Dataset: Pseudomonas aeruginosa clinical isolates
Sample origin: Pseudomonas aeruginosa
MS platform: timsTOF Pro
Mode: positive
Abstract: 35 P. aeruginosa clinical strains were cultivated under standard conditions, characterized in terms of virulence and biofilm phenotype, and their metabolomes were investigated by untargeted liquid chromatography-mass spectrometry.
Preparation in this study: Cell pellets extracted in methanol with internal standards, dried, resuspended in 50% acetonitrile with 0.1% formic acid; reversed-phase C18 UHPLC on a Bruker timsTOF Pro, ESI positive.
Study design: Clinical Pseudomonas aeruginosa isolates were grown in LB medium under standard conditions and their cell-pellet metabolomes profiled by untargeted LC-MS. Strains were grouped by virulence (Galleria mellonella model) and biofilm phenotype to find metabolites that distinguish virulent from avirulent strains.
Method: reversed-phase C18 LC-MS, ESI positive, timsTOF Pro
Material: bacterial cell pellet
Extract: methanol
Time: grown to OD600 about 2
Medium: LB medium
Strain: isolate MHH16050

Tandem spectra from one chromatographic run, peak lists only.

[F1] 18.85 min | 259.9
Tall, above 30% of base peak:
146.1, 259.9
Medium, 10-30%:
133.2, 147.1, 175.0
Short, below 10%:
119.3, 125.2, 174.0, 176.0, 187.9

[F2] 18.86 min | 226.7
Tall, above 30% of base peak:
91.5
Medium, 10-30%:
86.6, 88.6, 100.5, 158.9, 160.0, 185.0, 194.0, 199.9, 221.4

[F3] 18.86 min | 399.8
Tall, above 30% of base peak:
399.8
Medium, 10-30%:
81.6
Short, below 10%:
90.5, 135.1, 157.1, 241.9, 323.2, 324.1, 376.5, 383.4

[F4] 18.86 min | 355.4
Tall, above 30% of base peak:
172.0, 355.4
Medium, 10-30%:
61.8, 131.2, 159.1, 160.1, 186.0
Short, below 10%:
69.7, 85.6, 113.4

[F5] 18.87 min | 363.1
Tall, above 30% of base peak:
91.5, 159.0
Medium, 10-30%:
73.7, 226.8
Short, below 10%:
65.7, 89.6, 123.3, 125.1, 126.3, 226.7

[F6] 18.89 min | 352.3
Tall, above 30% of base peak:
81.6
Medium, 10-30%:
91.5, 94.5, 122.3, 123.3, 150.1, 159.1, 165.1, 193.9
Short, below 10%:
136.2

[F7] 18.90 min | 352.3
Tall, above 30% of base peak:
81.6, 193.9
Medium, 10-30%:
101.4, 108.4, 113.4, 136.2, 150.1, 165.1
Short, below 10%:
94.5, 99.5

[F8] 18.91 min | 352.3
Tall, above 30% of base peak:
81.6, 94.5, 193.9
Medium, 10-30%:
81.5, 108.4, 136.2, 150.1, 159.0, 165.1, 194.9

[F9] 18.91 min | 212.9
Tall, above 30% of base peak:
169.0, 170.0, 212.9
Medium, 10-30%:
92.5, 129.2, 144.1, 144.2, 197.9
Short, below 10%:
82.6, 144.1

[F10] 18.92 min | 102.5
Tall, above 30% of base peak:
102.5
Medium, 10-30%:
58.8, 59.8, 74.7
Short, below 10%:
60.8, 61.7, 69.2, 70.7, 72.7, 102.4

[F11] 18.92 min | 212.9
Tall, above 30% of base peak:
169.0, 212.9
Medium, 10-30%:
170.0, 171.0, 197.9
Short, below 10%:
93.5, 117.3, 168.0, 173.0, 198.9

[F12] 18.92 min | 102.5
Tall, above 30% of base peak:
59.8, 102.5
Medium, 10-30%:
58.8, 69.2, 74.7
Short, below 10%:
57.7, 60.8, 64.2, 102.5, 102.6

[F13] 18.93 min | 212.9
Tall, above 30% of base peak:
169.0, 212.9
Medium, 10-30%:
69.7, 93.5, 103.4, 144.2, 168.0, 170.0, 197.9, 212.9

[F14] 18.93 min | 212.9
Tall, above 30% of base peak:
212.9
Medium, 10-30%:
169.0, 170.0, 197.9
Short, below 10%:
81.5, 125.3, 126.3, 130.2, 131.2, 171.0

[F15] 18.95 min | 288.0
Tall, above 30% of base peak:
146.1, 147.1, 187.9, 288.0
Medium, 10-30%:
104.4, 118.3, 133.2, 175.0, 186.9, 199.9

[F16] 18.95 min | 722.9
Tall, above 30% of base peak:
578.6, 580.6
Medium, 10-30%:
55.8, 62.8, 81.6, 83.6, 95.5, 132.2, 247.0, 721.2

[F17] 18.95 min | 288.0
Tall, above 30% of base peak:
147.1, 175.0, 288.0
Medium, 10-30%:
78.6, 118.3, 146.1, 148.1, 176.0, 186.9, 187.9

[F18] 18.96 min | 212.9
Tall, above 30% of base peak:
169.0, 212.9
Medium, 10-30%:
155.1, 170.0
Short, below 10%:
115.3, 117.3, 143.0, 143.1, 144.1, 197.9

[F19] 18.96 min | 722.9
Tall, above 30% of base peak:
578.6
Medium, 10-30%:
59.8, 69.7, 81.6, 95.5, 247.0, 280.0, 579.6, 580.6, 581.6

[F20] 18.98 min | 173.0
Tall, above 30% of base peak:
173.0
Medium, 10-30%:
81.6, 109.4
Short, below 10%:
77.6, 83.6, 104.4, 106.4, 117.3, 129.2, 171.0

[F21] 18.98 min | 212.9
Tall, above 30% of base peak:
169.0, 170.0, 212.9
Medium, 10-30%:
171.0, 197.9
Short, below 10%:
93.5, 102.4, 102.4, 144.1, 171.0

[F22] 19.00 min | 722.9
Tall, above 30% of base peak:
55.8, 578.6, 580.6
Medium, 10-30%:
69.7, 93.5, 97.5, 123.3, 265.0, 579.6, 581.6

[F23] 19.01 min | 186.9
Tall, above 30% of base peak:
186.9
Medium, 10-30%:
55.8
Short, below 10%:
67.7, 71.7, 89.5, 97.5, 107.4, 113.4, 130.2, 171.0

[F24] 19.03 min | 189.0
Tall, above 30% of base peak:
171.0, 189.0
Medium, 10-30%:
115.3, 118.3
Short, below 10%:
55.8, 65.7, 91.5, 97.5, 117.3, 169.0

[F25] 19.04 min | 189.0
Tall, above 30% of base peak:
188.9
Medium, 10-30%:
91.5, 117.3, 118.3, 171.0
Short, below 10%:
69.7, 143.2, 169.0, 172.0, 173.0

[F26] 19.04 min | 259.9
Tall, above 30% of base peak:
146.1, 147.1, 259.9
Medium, 10-30%:
104.4, 118.3, 175.0, 187.9
Short, below 10%:
93.5, 105.4, 132.2

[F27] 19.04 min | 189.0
Tall, above 30% of base peak:
171.0, 189.0
Medium, 10-30%:
55.8, 91.5
Short, below 10%:
55.8, 69.7, 115.3, 118.3, 143.2, 170.0

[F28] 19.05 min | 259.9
Tall, above 30% of base peak:
146.1, 147.1, 175.0, 259.9
Medium, 10-30%:
104.4, 129.2
Short, below 10%:
93.5, 105.4, 130.2, 133.2

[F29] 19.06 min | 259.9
Tall, above 30% of base peak:
146.1, 259.9
Medium, 10-30%:
147.1, 175.0
Short, below 10%:
74.6, 78.6, 105.4, 117.3, 130.2, 176.0

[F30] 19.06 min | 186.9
Tall, above 30% of base peak:
186.9
Medium, 10-30%:
68.7, 130.2
Short, below 10%:
72.7, 103.4, 125.3, 135.2, 146.1, 169.0, 184.9

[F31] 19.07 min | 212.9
Tall, above 30% of base peak:
169.0, 170.0, 212.9
Medium, 10-30%:
77.6, 127.3, 130.2, 141.1, 143.2, 155.1, 197.9

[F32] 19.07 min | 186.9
Tall, above 30% of base peak:
186.9
Medium, 10-30%:
117.3, 117.3
Short, below 10%:
60.7, 86.6, 89.5, 92.5, 102.4, 115.3, 130.2

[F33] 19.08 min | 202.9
Tall, above 30% of base peak:
184.9
Medium, 10-30%:
67.7, 128.2, 146.2, 202.9
Short, below 10%:
82.6, 92.5, 129.2, 166.6, 183.9

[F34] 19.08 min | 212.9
Tall, above 30% of base peak:
212.9
Medium, 10-30%:
169.0, 170.0, 197.9
Short, below 10%:
93.5, 115.3, 117.3, 142.1, 144.2, 145.1

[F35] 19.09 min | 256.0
Tall, above 30% of base peak:
256.0
Medium, 10-30%:
88.6, 97.5
Short, below 10%:
69.7, 83.6, 85.6, 102.5, 115.3, 130.3, 186.0

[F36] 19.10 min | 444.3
Tall, above 30% of base peak:
444.3
Medium, 10-30%:
91.5, 190.9
Short, below 10%:
163.6, 224.7, 355.1

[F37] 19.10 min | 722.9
Tall, above 30% of base peak:
578.6, 580.6
Medium, 10-30%:
55.8, 69.7, 89.6, 95.5, 162.0, 226.7, 292.0, 579.6

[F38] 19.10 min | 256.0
Tall, above 30% of base peak:
256.0
Medium, 10-30%:
57.8, 88.6, 102.5
Short, below 10%:
69.7, 74.7, 83.6, 111.4, 186.0, 222.9

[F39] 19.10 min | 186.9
Tall, above 30% of base peak:
186.9
Medium, 10-30%:
55.8, 68.7, 116.3
Short, below 10%:
81.6, 90.5, 115.3, 125.3, 131.2, 169.0

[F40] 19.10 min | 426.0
Tall, above 30% of base peak:
426.0
Medium, 10-30%:
220.7
Short, below 10%:
91.5, 99.4, 262.9, 288.7, 290.8, 383.5, 424.1, 426.1

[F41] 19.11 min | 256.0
Tall, above 30% of base peak:
256.0
Medium, 10-30%:
88.6, 102.5
Short, below 10%:
55.8, 57.8, 85.6, 89.6, 116.4, 130.3, 172.1

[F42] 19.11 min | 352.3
Tall, above 30% of base peak:
81.6, 94.5, 193.9, 194.9
Medium, 10-30%:
61.8, 91.5, 122.3, 150.1, 165.1, 191.9

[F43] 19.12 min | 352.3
Tall, above 30% of base peak:
81.6
Medium, 10-30%:
61.8, 91.5, 94.5, 193.9
Short, below 10%:
81.5, 113.4, 150.1, 164.1, 209.9

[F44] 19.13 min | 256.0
Tall, above 30% of base peak:
256.0
Medium, 10-30%:
88.6, 102.5
Short, below 10%:
55.8, 57.8, 71.7, 74.7, 85.6, 116.4, 130.3

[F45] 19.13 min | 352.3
Tall, above 30% of base peak:
81.6, 193.9
Medium, 10-30%:
91.5, 95.5, 108.4, 150.1, 164.1, 165.1, 194.9
Short, below 10%:
67.7

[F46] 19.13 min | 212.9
Tall, above 30% of base peak:
169.0, 170.0, 197.9, 212.9
Short, below 10%:
69.7, 119.3, 143.1, 145.1, 171.0, 182.0

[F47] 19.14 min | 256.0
Tall, above 30% of base peak:
256.0
Medium, 10-30%:
88.6
Short, below 10%:
55.8, 57.8, 71.7, 74.7, 102.5, 116.4, 130.3, 172.1

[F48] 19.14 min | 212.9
Tall, above 30% of base peak:
169.0, 170.0, 197.9, 212.9
Medium, 10-30%:
81.5, 93.5, 113.3, 144.2, 167.0, 197.9

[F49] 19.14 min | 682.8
Tall, above 30% of base peak:
682.8
Medium, 10-30%:
55.8, 134.2, 193.9, 306.1
Short, below 10%:
60.8, 119.3, 125.1, 237.9, 252.7

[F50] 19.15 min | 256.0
Tall, above 30% of base peak:
256.0
Medium, 10-30%:
88.6, 102.5
Short, below 10%:
57.8, 69.7, 71.7, 74.7, 85.6, 109.4, 116.4

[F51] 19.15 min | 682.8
Tall, above 30% of base peak:
682.8
Medium, 10-30%:
91.5, 218.7, 226.7
Short, below 10%:
57.8, 63.7, 89.6, 129.2, 183.9, 317.1

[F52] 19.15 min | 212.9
Tall, above 30% of base peak:
169.0, 170.0, 212.9
Medium, 10-30%:
71.7, 94.5, 102.4, 140.2, 155.1, 197.9
Short, below 10%:
143.2

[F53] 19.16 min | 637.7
Tall, above 30% of base peak:
226.7, 637.7
Medium, 10-30%:
91.5, 95.5, 159.0, 495.0
Short, below 10%:
81.5, 143.0, 496.0, 571.4

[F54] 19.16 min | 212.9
Tall, above 30% of base peak:
169.0, 170.0, 197.9, 212.9
Medium, 10-30%:
89.5, 115.3, 126.2, 144.1, 155.1
Short, below 10%:
76.6

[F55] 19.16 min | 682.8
Tall, above 30% of base peak:
682.8
Medium, 10-30%:
63.7, 86.6, 143.0, 157.9, 165.1, 183.9, 306.1, 341.2
Short, below 10%:
179.9

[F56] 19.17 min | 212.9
Tall, above 30% of base peak:
170.0, 212.9
Medium, 10-30%:
144.1, 169.0
Short, below 10%:
55.8, 69.7, 118.3, 144.2, 155.1, 197.9

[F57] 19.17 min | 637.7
Tall, above 30% of base peak:
226.7, 637.7
Medium, 10-30%:
91.5, 159.0, 495.0
Short, below 10%:
81.6, 91.5, 130.2, 183.0, 379.6

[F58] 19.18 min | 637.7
Tall, above 30% of base peak:
226.7, 637.7
Medium, 10-30%:
495.0
Short, below 10%:
81.6, 81.6, 91.5, 156.9, 222.7, 278.0, 363.1

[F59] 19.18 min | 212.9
Tall, above 30% of base peak:
212.9
Medium, 10-30%:
121.3, 169.0, 170.0, 197.9
Short, below 10%:
69.7, 102.4, 102.5, 143.2, 144.1

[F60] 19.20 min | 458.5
Tall, above 30% of base peak:
458.5
Short, below 10%:
81.5, 232.0, 252.7, 292.7, 360.9, 368.4, 458.5

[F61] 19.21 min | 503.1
Tall, above 30% of base peak:
503.1
Short, below 10%:
81.5, 126.3, 129.1, 162.0, 172.8, 269.9, 305.0, 309.1, 503.1

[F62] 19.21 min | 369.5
Tall, above 30% of base peak:
369.5
Medium, 10-30%:
97.5
Short, below 10%:
97.4, 126.2, 129.1, 181.9, 209.9, 216.8, 367.6, 369.5

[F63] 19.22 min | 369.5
Tall, above 30% of base peak:
369.5
Medium, 10-30%:
97.4
Short, below 10%:
99.4, 173.0, 184.8, 231.8, 250.9, 338.3, 369.5, 369.7

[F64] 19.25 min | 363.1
Tall, above 30% of base peak:
91.5
Medium, 10-30%:
159.0, 226.7
Short, below 10%:
89.6, 133.2, 154.1, 256.6, 295.0, 331.2, 363.4

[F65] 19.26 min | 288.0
Tall, above 30% of base peak:
147.1, 175.0, 288.0
Medium, 10-30%:
118.3, 146.1, 187.9
Short, below 10%:
81.6, 110.4, 131.2, 133.2

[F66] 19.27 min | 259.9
Tall, above 30% of base peak:
259.9
Medium, 10-30%:
146.1, 147.1, 175.0
Short, below 10%:
65.7, 95.5, 128.2, 134.2, 174.0, 203.9

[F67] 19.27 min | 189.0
Tall, above 30% of base peak:
171.0, 189.0
Medium, 10-30%:
55.8, 89.5, 89.6, 91.5, 117.3, 118.3, 154.1, 172.0

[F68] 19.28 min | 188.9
Tall, above 30% of base peak:
118.3, 171.0, 189.0
Medium, 10-30%:
55.8, 90.5, 91.5, 103.4, 104.4, 107.4, 169.0

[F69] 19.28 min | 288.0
Tall, above 30% of base peak:
147.1, 175.0, 288.0
Medium, 10-30%:
56.8, 83.5, 137.1, 146.1, 176.0, 187.9, 188.9

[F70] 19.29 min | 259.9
Tall, above 30% of base peak:
259.9
Medium, 10-30%:
146.1, 147.1, 175.0
Short, below 10%:
83.6, 104.4, 119.3, 133.2, 135.2, 176.0

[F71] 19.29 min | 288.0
Tall, above 30% of base peak:
146.1, 147.1, 175.0, 288.0
Medium, 10-30%:
83.5, 91.5, 120.3, 130.2, 133.2, 187.9

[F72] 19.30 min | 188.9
Tall, above 30% of base peak:
118.3, 188.9
Medium, 10-30%:
89.5, 116.3, 169.0, 171.0
Short, below 10%:
91.5, 103.4, 104.4, 117.3

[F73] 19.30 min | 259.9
Tall, above 30% of base peak:
146.1, 147.1, 259.9
Medium, 10-30%:
175.0, 176.0
Short, below 10%:
70.7, 102.4, 117.3, 133.2, 187.9

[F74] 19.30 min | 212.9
Tall, above 30% of base peak:
169.0, 170.0, 212.9
Medium, 10-30%:
115.3
Short, below 10%:
81.5, 95.5, 120.3, 125.3, 143.1, 197.9

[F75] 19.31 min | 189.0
Tall, above 30% of base peak:
188.9
Medium, 10-30%:
171.0
Short, below 10%:
63.7, 91.5, 97.5, 118.3, 131.2, 143.2, 146.1, 172.0

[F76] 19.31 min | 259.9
Tall, above 30% of base peak:
146.1, 175.0, 259.9
Medium, 10-30%:
130.2, 147.1
Short, below 10%:
133.2, 134.2, 148.1, 187.9, 188.9

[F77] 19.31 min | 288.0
Tall, above 30% of base peak:
146.1, 147.1, 288.0
Medium, 10-30%:
185.9, 187.9, 188.9
Short, below 10%:
70.7, 91.5, 179.0, 263.6

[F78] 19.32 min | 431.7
Tall, above 30% of base peak:
91.5, 159.0, 226.7
Medium, 10-30%:
59.8, 75.6, 101.5, 139.1, 157.0, 165.1, 228.7

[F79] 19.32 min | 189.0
Tall, above 30% of base peak:
171.0, 189.0
Medium, 10-30%:
169.0
Short, below 10%:
77.6, 89.5, 91.5, 111.4, 118.3, 125.3, 154.1

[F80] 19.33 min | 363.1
Tall, above 30% of base peak:
91.5, 159.0
Medium, 10-30%:
74.7, 151.1, 226.7
Short, below 10%:
92.4, 156.1, 170.9, 259.0, 275.9

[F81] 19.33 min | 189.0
Tall, above 30% of base peak:
171.0, 188.9
Short, below 10%:
65.7, 91.5, 97.5, 118.3, 120.3, 130.2, 143.2, 172.0

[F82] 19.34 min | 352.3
Tall, above 30% of base peak:
81.6, 193.9
Medium, 10-30%:
61.7, 81.5, 91.5, 94.5, 113.4, 122.3, 158.9, 209.9

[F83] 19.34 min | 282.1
Tall, above 30% of base peak:
55.8, 69.7, 83.6, 97.5, 97.5, 114.4, 121.3
Medium, 10-30%:
57.8, 85.6, 135.2

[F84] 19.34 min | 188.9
Tall, above 30% of base peak:
118.3, 189.0
Medium, 10-30%:
65.7, 91.5, 93.5, 107.4, 116.3, 143.2, 168.0, 171.0

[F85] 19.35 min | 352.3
Tall, above 30% of base peak:
81.6, 193.9
Medium, 10-30%:
61.8, 81.5, 91.5, 94.5, 113.4, 150.1, 157.0, 158.9

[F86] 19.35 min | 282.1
Tall, above 30% of base peak:
55.8, 57.8, 69.7, 71.7, 81.6, 83.6, 97.5, 100.5, 111.4, 114.4

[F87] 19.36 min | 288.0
Tall, above 30% of base peak:
147.1, 175.0, 288.0
Medium, 10-30%:
83.5, 86.6, 146.1, 158.0, 162.0, 176.0, 187.9

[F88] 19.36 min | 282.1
Tall, above 30% of base peak:
55.8, 57.8, 69.7, 71.7, 83.6, 95.5, 97.5, 100.5, 111.4, 114.4

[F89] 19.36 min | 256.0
Tall, above 30% of base peak:
256.0
Medium, 10-30%:
67.7, 81.6, 88.6, 97.5, 102.5, 105.4, 115.4, 163.0, 200.0

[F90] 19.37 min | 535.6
Tall, above 30% of base peak:
194.8, 442.2, 533.6, 535.6
Medium, 10-30%:
95.5, 176.9, 336.1, 339.3, 533.7, 535.7

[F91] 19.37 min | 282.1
Tall, above 30% of base peak:
55.8, 57.8, 69.7, 71.7, 83.6, 95.5, 97.5, 111.4, 111.4, 114.4

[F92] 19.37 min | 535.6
Tall, above 30% of base peak:
194.8, 535.6
Medium, 10-30%:
59.8, 158.9, 176.9, 339.3, 442.2, 460.4, 533.6, 535.7

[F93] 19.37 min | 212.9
Tall, above 30% of base peak:
169.0, 170.0, 197.9, 212.9
Medium, 10-30%:
108.4, 144.2, 155.1, 168.0, 171.0, 198.9

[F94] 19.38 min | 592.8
Tall, above 30% of base peak:
592.8
Medium, 10-30%:
305.1
Short, below 10%:
89.6, 90.6, 104.4, 193.9, 260.9, 267.7, 351.0, 592.9

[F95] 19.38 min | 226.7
Tall, above 30% of base peak:
91.5
Medium, 10-30%:
65.7, 159.0
Short, below 10%:
57.8, 81.6, 102.5, 147.1, 153.2, 198.4, 224.9

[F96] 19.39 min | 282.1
Tall, above 30% of base peak:
55.8, 57.8, 69.7, 71.7, 83.6, 95.5, 97.5, 111.4, 114.4, 135.3

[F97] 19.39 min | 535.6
Tall, above 30% of base peak:
176.9, 194.8, 533.6, 535.6
Medium, 10-30%:
83.6, 304.1, 442.2
Short, below 10%:
79.6, 135.3, 248.8

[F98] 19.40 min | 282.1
Tall, above 30% of base peak:
57.8, 69.7, 71.7, 83.6, 85.6, 95.5, 97.5, 100.5, 111.4, 114.4

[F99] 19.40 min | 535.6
Tall, above 30% of base peak:
194.8, 533.6, 535.6
Medium, 10-30%:
69.7, 97.5, 115.3, 339.3, 442.2, 535.7, 535.8

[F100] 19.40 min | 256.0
Tall, above 30% of base peak:
256.0
Medium, 10-30%:
57.8, 102.5
Short, below 10%:
69.7, 71.7, 74.7, 90.5, 93.5, 97.5, 143.2

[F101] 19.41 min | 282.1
Tall, above 30% of base peak:
55.8, 57.8, 69.7, 71.7, 83.6, 95.5, 97.5, 100.5, 111.4, 114.4

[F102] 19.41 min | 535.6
Tall, above 30% of base peak:
194.8, 535.6
Medium, 10-30%:
55.8, 69.7, 81.6, 83.6, 176.9, 339.3, 460.4, 533.6

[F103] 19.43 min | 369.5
Tall, above 30% of base peak:
369.5
Medium, 10-30%:
369.4
Short, below 10%:
83.5, 99.4, 159.1, 174.0, 181.0, 200.0, 201.0, 340.2

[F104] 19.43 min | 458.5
Tall, above 30% of base peak:
458.5
Short, below 10%:
133.2, 159.0, 159.0, 184.8, 307.1, 397.6, 458.2, 458.3, 458.4

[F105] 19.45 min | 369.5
Tall, above 30% of base peak:
369.5
Medium, 10-30%:
158.1, 183.0, 369.5
Short, below 10%:
132.3, 144.1, 174.8, 196.9, 222.6, 354.3

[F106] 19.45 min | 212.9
Tall, above 30% of base peak:
212.9
Medium, 10-30%:
169.0, 170.0, 197.9
Short, below 10%:
143.2, 144.1, 154.1, 154.1, 156.1, 171.0

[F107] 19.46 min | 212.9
Tall, above 30% of base peak:
169.0, 212.9
Medium, 10-30%:
117.3, 142.1, 144.2, 170.0, 197.9
Short, below 10%:
81.6, 144.1, 198.9

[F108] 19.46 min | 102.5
Tall, above 30% of base peak:
59.8, 102.5
Medium, 10-30%:
58.8, 60.8, 60.8, 74.7
Short, below 10%:
72.7, 102.6

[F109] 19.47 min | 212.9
Tall, above 30% of base peak:
169.0, 170.0, 197.9, 212.9
Medium, 10-30%:
144.2
Short, below 10%:
57.8, 117.3, 144.1, 168.0, 198.1

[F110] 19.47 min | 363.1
Tall, above 30% of base peak:
91.5
Medium, 10-30%:
158.9, 174.0, 226.7
Short, below 10%:
65.7, 81.6, 89.6, 127.2, 190.9, 363.4

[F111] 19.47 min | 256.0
Tall, above 30% of base peak:
256.0
Medium, 10-30%:
68.7, 85.6, 164.1
Short, below 10%:
88.6, 98.5, 107.4, 116.4, 144.2, 255.9

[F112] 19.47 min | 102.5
Tall, above 30% of base peak:
74.7, 102.5
Medium, 10-30%:
59.8
Short, below 10%:
46.9, 58.8, 60.8, 61.7, 72.7, 73.7

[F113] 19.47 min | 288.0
Tall, above 30% of base peak:
146.1, 147.1, 175.0, 288.0
Medium, 10-30%:
83.5, 119.2, 157.0, 185.9, 187.9, 288.1

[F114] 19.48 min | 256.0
Tall, above 30% of base peak:
256.0
Medium, 10-30%:
88.6, 200.9
Short, below 10%:
77.6, 81.5, 85.6, 102.5, 108.3, 145.2, 180.0

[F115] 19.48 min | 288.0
Tall, above 30% of base peak:
175.0, 288.0
Medium, 10-30%:
70.7, 83.5, 95.5, 121.3, 133.2, 146.1, 147.1, 186.9

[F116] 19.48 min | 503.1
Tall, above 30% of base peak:
503.1
Medium, 10-30%:
158.9, 161.0, 367.5, 503.1
Short, below 10%:
147.1, 187.9, 209.9, 299.0, 316.1

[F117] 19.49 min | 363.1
Tall, above 30% of base peak:
91.5, 158.9
Medium, 10-30%:
83.6, 151.1, 156.1, 174.0, 179.0, 226.7, 235.9, 363.4

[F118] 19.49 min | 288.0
Tall, above 30% of base peak:
288.0
Medium, 10-30%:
59.8, 83.5, 91.5, 93.4, 146.1, 147.1, 175.0, 186.9, 187.9
